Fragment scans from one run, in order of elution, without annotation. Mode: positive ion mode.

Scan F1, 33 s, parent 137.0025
(95.0099,100.0), (86.9913,73.6), (95.9984,72.4), (104.0143,30.2), (77.9851,15.6), (116.0047,13.0), (99.0056,6.7), (100.9882,6.6), (125.0074,4.8), (87.0174,4.4), (103.0106,4.1).

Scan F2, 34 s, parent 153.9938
(97.0071,100.0), (78.9971,70.7), (79.0190,40.6), (141.0171,33.9), (90.9474,31.4), (138.9999,29.8), (143.9667,23.5), (150.9522,22.3), (72.9343,20.3), (101.0126,20.1), (81.0149,19.9), (109.0094,19.2), (141.9884,17.2), (108.9884,16.1), (123.9810,15.6), (87.9058,15.0), (104.9949,14.2), (115.0206,14.2).

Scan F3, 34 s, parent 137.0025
(95.0092,100.0), (86.9922,74.1), (95.9987,71.7), (104.0142,54.5), (86.0018,21.4), (125.0122,12.9), (77.9856,12.4), (116.0055,6.6), (102.9530,5.8), (100.9910,5.8), (97.0040,4.6), (108.9599,4.3), (99.0087,4.3), (105.0013,4.2).

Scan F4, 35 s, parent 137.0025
(95.0090,100.0), (95.9990,90.4), (86.9916,89.9), (77.9867,53.2), (104.0131,52.4), (116.0053,33.6), (86.0036,17.5), (107.9883,17.0), (125.0123,14.4), (87.9965,12.5), (87.9301,7.0), (78.0091,6.3), (134.9177,6.0), (73.9808,5.3), (76.9978,5.0), (85.9889,4.9), (107.0003,4.3), (102.9948,4.3).

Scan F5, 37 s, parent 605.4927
(545.4878,100.0), (170.9574,87.0), (152.9476,48.5), (155.9350,26.6), (545.9890,15.4), (566.4879,14.5), (137.9244,12.9), (188.9702,12.7), (247.9377,10.4), (565.9678,9.5), (576.4866,8.2), (575.9942,8.1), (319.9276,7.7), (546.4823,6.9), (173.9409,6.7), (150.9511,6.6), (575.4933,6.5), (453.9531,6.4).

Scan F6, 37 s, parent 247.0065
(159.0077,100.0), (187.0019,65.2), (143.0120,61.8), (186.9287,47.0), (143.9830,46.2), (168.9928,34.8), (171.9037,32.2), (125.0010,25.1), (153.8929,24.8), (140.9964,20.9), (168.9192,20.2), (90.9015,17.4), (127.9868,7.2), (189.9139,6.6), (126.9251,6.0), (173.8998,5.7), (108.9194,5.6), (166.9984,5.0).

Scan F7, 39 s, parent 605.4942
(170.9584,100.0), (545.4875,80.2), (152.9494,46.4), (575.4882,23.1), (155.9354,20.9), (545.9789,15.2), (536.4929,15.0), (321.9253,14.4), (172.9528,12.1), (150.9529,10.7), (137.9229,8.0), (544.4932,7.7), (188.9663,7.7), (185.9605,7.2), (544.9904,7.0), (123.9919,7.0), (546.4947,6.6), (171.9544,6.5).

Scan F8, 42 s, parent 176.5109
(95.0091,100.0), (104.0142,47.0), (86.0026,36.0), (116.0063,25.8), (96.0029,13.1), (146.0088,12.7), (125.0115,12.4), (86.9916,9.0), (76.9972,6.6).

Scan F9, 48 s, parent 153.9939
(79.0203,100.0), (97.0087,98.2), (141.0155,56.3), (102.0136,25.2), (140.9820,23.6), (110.9870,18.9), (106.9904,18.2), (139.9165,17.6), (118.9466,16.2), (95.0100,16.0), (88.9929,15.7), (120.9916,15.7), (134.9188,15.5), (78.0494,15.1), (123.0039,13.9), (78.9986,12.7), (111.0178,11.8), (122.0976,11.6).

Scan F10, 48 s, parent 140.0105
(97.0074,100.0), (119.0157,53.0), (78.9970,51.6), (99.0035,49.2), (124.9650,38.9), (80.9904,34.5), (125.9762,31.3), (110.0084,27.0), (125.9592,21.4), (106.9557,17.6), (104.9631,16.8), (123.9774,16.5), (88.9649,14.3), (79.0185,12.5), (113.0212,11.5), (108.9919,10.8), (95.0498,10.6), (122.9512,10.5).

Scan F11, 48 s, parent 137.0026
(104.0158,100.0), (95.0085,95.3), (96.0000,90.1), (86.9917,70.1), (77.9859,40.7), (116.0081,27.6), (87.9994,21.6), (86.0028,21.1), (76.9970,13.5), (125.0140,10.4), (97.0043,9.5), (86.9595,7.1), (113.0180,7.1), (117.9937,7.0), (109.9855,6.9), (107.9576,6.9), (98.0023,6.8), (107.0024,6.4).

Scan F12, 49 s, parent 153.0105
(97.0072,100.0), (140.9769,71.6), (78.9959,71.5), (101.0147,55.6), (123.0065,43.1), (104.9942,39.1), (88.9913,31.7), (109.0144,18.2), (118.0159,16.6), (110.0178,12.8), (141.0170,12.4), (79.0199,12.1), (115.0193,11.6), (100.9432,10.9), (108.9899,10.4), (141.9871,9.3), (104.9785,8.0), (138.9647,7.9).

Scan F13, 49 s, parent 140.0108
(78.9944,100.0), (97.0074,76.8), (99.0057,67.1), (124.9680,37.2), (80.9907,35.3), (115.0071,26.5), (117.0145,19.8), (76.9634,18.2), (110.0072,16.3), (105.9470,14.8), (108.9764,14.7), (108.0115,13.9), (78.9590,13.7), (125.0050,11.7), (88.9921,11.1), (118.9959,10.5), (120.9882,9.6), (108.9979,8.2).

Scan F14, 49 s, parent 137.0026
(95.9986,100.0), (95.0097,71.1), (86.9923,65.7), (86.0028,39.4), (104.0126,34.9), (87.9954,19.9), (77.9864,15.1), (76.9983,9.9), (85.9820,9.8), (97.0030,9.6), (95.0554,8.6), (116.0054,6.7), (74.9379,5.3), (87.9202,5.2), (100.0674,5.2), (116.9933,4.8), (94.8741,4.5), (125.0122,4.4).

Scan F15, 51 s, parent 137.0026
(86.9921,100.0), (95.9989,89.2), (95.0086,74.1), (104.0136,47.8), (116.0064,26.2), (77.9888,25.1), (86.0041,24.4), (97.0042,23.2), (98.0008,11.5), (125.0115,11.1), (102.9531,6.3), (87.9971,6.3), (74.0101,6.0), (100.0028,4.9), (87.0710,4.7), (78.8771,4.6), (108.9588,4.3), (120.9635,4.1).

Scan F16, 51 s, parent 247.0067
(159.0070,100.0), (187.0018,76.1), (186.9284,63.4), (168.9912,53.7), (143.0135,39.7), (171.9057,37.0), (143.9837,35.1), (140.9967,28.4), (153.8961,23.6), (125.0013,23.2), (168.9178,15.7), (125.9745,12.1), (189.9101,10.6), (90.9036,9.5), (138.9998,4.7), (171.9782,4.6), (108.9137,4.3), (187.9337,4.1).

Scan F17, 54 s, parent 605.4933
(170.9573,100.0), (545.4842,99.1), (152.9474,74.2), (545.9861,35.3), (188.9680,25.7), (565.9636,22.6), (155.9364,22.0), (566.4836,18.1), (575.4813,16.2), (137.9251,13.9), (247.9306,13.8), (321.9248,12.4), (168.9643,9.1), (544.4857,8.2), (171.9604,8.0), (150.9506,7.4), (173.9463,6.5), (453.9474,6.0).

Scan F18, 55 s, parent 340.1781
(340.1765,100.0), (198.1142,17.2), (152.1123,8.1), (107.0719,7.3), (135.1074,7.0), (251.1469,6.5), (208.1330,4.1), (159.0024,3.6), (153.1118,3.2), (157.9592,2.9), (312.1742,2.7), (108.0753,2.5), (174.9613,2.2), (170.1221,2.1), (134.0942,2.1), (166.9825,2.0), (192.0574,1.9), (120.0714,1.8).

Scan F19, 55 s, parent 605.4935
(170.9576,100.0), (545.4888,87.3), (152.9474,40.2), (545.9901,31.2), (155.9338,29.8), (566.4828,17.7), (575.4884,13.9), (536.4975,13.9), (489.4892,10.9), (171.9613,9.5), (339.9513,9.4), (188.9670,9.3), (544.9901,8.1), (173.9446,7.8), (247.9266,7.6), (168.9621,7.2), (87.9064,7.1), (565.9028,7.0).

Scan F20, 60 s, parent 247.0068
(159.0072,100.0), (187.0022,76.8), (143.0123,59.6), (186.9281,54.2), (168.9925,39.8), (143.9833,34.5), (171.9057,32.6), (125.0025,26.1), (140.9961,25.4), (168.9187,22.1), (153.8990,20.0), (189.9123,16.3), (90.9026,14.4), (99.0027,9.7), (126.9246,9.5), (108.9133,9.4), (109.9771,8.9), (125.9770,8.2).

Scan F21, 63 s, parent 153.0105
(97.0070,100.0), (140.9815,72.1), (78.9944,41.8), (110.0185,37.0), (141.9884,33.2), (123.0078,29.6), (141.0178,25.6), (101.0127,23.1), (90.9414,20.9), (139.0020,19.1), (90.9810,18.7), (118.0138,16.1), (125.0033,14.1), (80.0262,12.0), (132.0147,12.0), (109.0551,11.6), (110.9672,10.7), (108.9883,10.7).

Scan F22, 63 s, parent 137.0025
(95.0093,100.0), (95.9984,90.7), (86.9919,63.7), (104.0145,30.6), (77.9841,20.9), (116.0066,20.1), (87.9982,17.1), (86.0024,16.3), (108.0105,14.2), (97.0059,10.8), (78.0157,6.1), (98.0013,6.1), (108.9929,5.3), (118.9495,5.2), (103.0185,5.1), (76.9977,4.8), (126.9714,4.8), (90.9481,4.6).

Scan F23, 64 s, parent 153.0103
(78.9964,100.0), (97.0082,99.2), (101.0118,78.7), (141.0171,72.2), (140.9780,62.8), (123.0095,49.4), (118.0162,30.8), (122.9701,30.1), (100.9936,29.1), (108.9908,27.2), (110.0178,21.9), (139.0025,20.3), (115.0246,19.5), (141.9872,19.5), (109.0124,17.3), (106.9735,17.3), (104.9959,16.2), (127.0025,14.0).

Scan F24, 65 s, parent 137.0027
(95.0078,100.0), (86.9909,66.4), (95.9986,44.2), (116.0059,28.6), (86.0014,26.6), (104.0141,25.4), (77.9868,22.9), (125.0094,22.6), (99.0048,14.7), (97.0024,11.4), (87.9922,8.4), (78.0135,5.9), (69.9860,5.8), (120.9617,5.5), (85.9826,5.2), (98.9852,4.5).

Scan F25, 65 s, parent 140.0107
(97.0063,100.0), (99.0037,81.3), (80.9917,79.6), (78.9964,50.7), (124.9640,49.4), (125.9744,46.0), (127.9873,26.7), (109.0109,26.0), (120.9872,25.8), (106.9615,21.7), (90.9892,19.5), (124.9975,19.5), (119.9914,18.9), (118.9951,17.3), (117.0093,16.9), (127.9590,15.4), (122.9704,15.3), (129.9697,11.2).

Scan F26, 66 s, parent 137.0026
(95.0101,100.0), (86.9914,75.7), (95.9985,53.9), (77.9864,40.1), (86.0027,31.2), (104.0149,27.2), (87.9961,23.5), (97.0000,16.3), (116.0063,8.1), (90.1060,6.5), (105.0053,6.3), (94.9759,6.1), (125.0131,4.8), (126.9691,4.8), (87.9279,4.7), (103.9987,4.6), (110.0925,4.3).

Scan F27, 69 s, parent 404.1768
(326.1606,100.0), (327.1625,14.2), (121.0887,10.9), (120.0807,7.4), (237.1369,4.0).

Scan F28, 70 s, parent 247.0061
(159.0071,100.0), (187.0023,69.3), (186.9283,47.4), (168.9915,42.9), (143.9840,33.8), (125.0009,27.9), (143.0142,27.1), (140.9981,20.9), (171.9049,19.5), (153.8943,15.9), (168.9151,10.8), (204.9365,8.4), (90.9026,5.7), (157.0134,5.7), (155.8907,5.6), (171.9800,5.1), (125.9745,4.7), (166.9944,4.4).

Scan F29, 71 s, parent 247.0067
(159.0065,100.0), (187.0016,69.5), (143.9828,57.6), (143.0130,52.0), (186.9282,46.0), (168.9941,30.1), (168.9181,25.0), (90.9032,19.8), (153.8945,19.0), (171.9056,18.2), (140.9972,12.7), (80.9915,8.3), (204.9381,7.9), (125.0032,7.3), (160.0134,6.7), (189.9155,6.6), (157.0099,6.4), (99.0032,5.5).

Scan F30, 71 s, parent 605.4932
(545.4872,100.0), (170.9591,89.7), (152.9474,39.7), (545.9844,26.4), (173.9432,17.8), (566.9847,14.2), (155.9327,13.9), (546.4839,13.5), (575.4882,12.3), (565.9674,12.0), (326.1650,10.6), (188.9657,10.3), (172.9559,9.0), (168.9604,8.6), (247.9332,8.4), (566.4998,8.4), (175.9871,8.3), (536.4857,7.9).

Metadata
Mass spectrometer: Maxis II HD Bruker q-TOF
Run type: standard
Project: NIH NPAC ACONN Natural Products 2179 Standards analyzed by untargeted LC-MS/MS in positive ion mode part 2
